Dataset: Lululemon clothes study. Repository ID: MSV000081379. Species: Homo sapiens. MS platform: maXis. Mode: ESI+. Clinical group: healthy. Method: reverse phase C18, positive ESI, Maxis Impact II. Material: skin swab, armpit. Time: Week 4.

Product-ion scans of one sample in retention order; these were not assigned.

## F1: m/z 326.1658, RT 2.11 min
strong (>30%): 280.164
medium (5-30%): 91.029 181.100 254.151 262.157 265.152 267.087 272.895 280.127 281.168 282.177 309.142 321.085
weak (<5%): 233.121 261.872 281.111 287.062 309.238

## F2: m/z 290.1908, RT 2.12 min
strong (>30%): 87.077 113.064 117.060 123.041 126.995 139.041 144.095 145.053 152.844 165.974 178.965 182.147 207.079 223.067 249.037 250.068 271.066 272.066 273.033 273.161
medium (5-30%): 139.020 229.010

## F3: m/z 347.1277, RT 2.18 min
strong (>30%): 153.052 185.083
medium (5-30%): 84.962 88.043 95.051 125.061 136.978 155.066 159.074 170.058 184.074 186.083 193.048 208.072 215.094 216.100 251.106 272.954 296.952 311.115 345.066 345.250

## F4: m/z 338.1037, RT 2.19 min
strong (>30%): 143.117 167.064 173.076 182.021 185.080 189.024 196.034 230.943 235.135 261.126 267.165 277.112 283.055 319.125 319.175 328.132

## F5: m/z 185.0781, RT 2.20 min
strong (>30%): 153.052 154.061 170.058 185.081
medium (5-30%): 81.074 113.961 125.054 141.097 159.967 167.108 172.043 181.972

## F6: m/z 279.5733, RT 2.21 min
strong (>30%): 209.082 268.072
medium (5-30%): 98.976 117.086 124.992 126.021 140.048 170.052 179.069 183.067 183.089 185.082 186.089 192.979 195.070 202.007 217.073 237.115 248.022 262.999 269.027 277.078

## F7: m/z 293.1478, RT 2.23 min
strong (>30%): 162.021 179.048
medium (5-30%): 76.023 78.047 107.072 116.016 116.067 139.044 145.060 161.976 175.062 175.123 180.051 180.112 181.051 190.159 194.126 226.138 251.153 276.162 276.940 280.167

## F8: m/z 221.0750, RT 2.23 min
strong (>30%): 221.078
medium (5-30%): 93.072 107.076 196.989 199.029 204.953

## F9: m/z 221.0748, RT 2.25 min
strong (>30%): 221.078
medium (5-30%): 182.042 187.085 208.075
weak (<5%): 177.097 187.049 191.014 218.822

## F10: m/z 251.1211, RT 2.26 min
strong (>30%): 124.048 151.079 158.926 163.038 163.974 176.160 196.969 205.044 215.093 216.079 233.011 233.041 234.953 241.251

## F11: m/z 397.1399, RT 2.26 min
strong (>30%): 91.052 177.121 181.057 209.067 221.081 225.028 233.075 234.087 235.102 259.041 278.117 288.999 299.090 311.016 337.186 352.182 361.083 363.160 379.069 379.108 394.254 395.166

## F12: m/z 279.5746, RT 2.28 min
strong (>30%): 184.073 185.081 268.069 277.077
medium (5-30%): 153.055 167.069 169.049 178.052 183.065 186.103 201.059 214.090 219.017 223.052 225.970 237.038 257.997 259.064 260.038 263.085 269.072 269.098
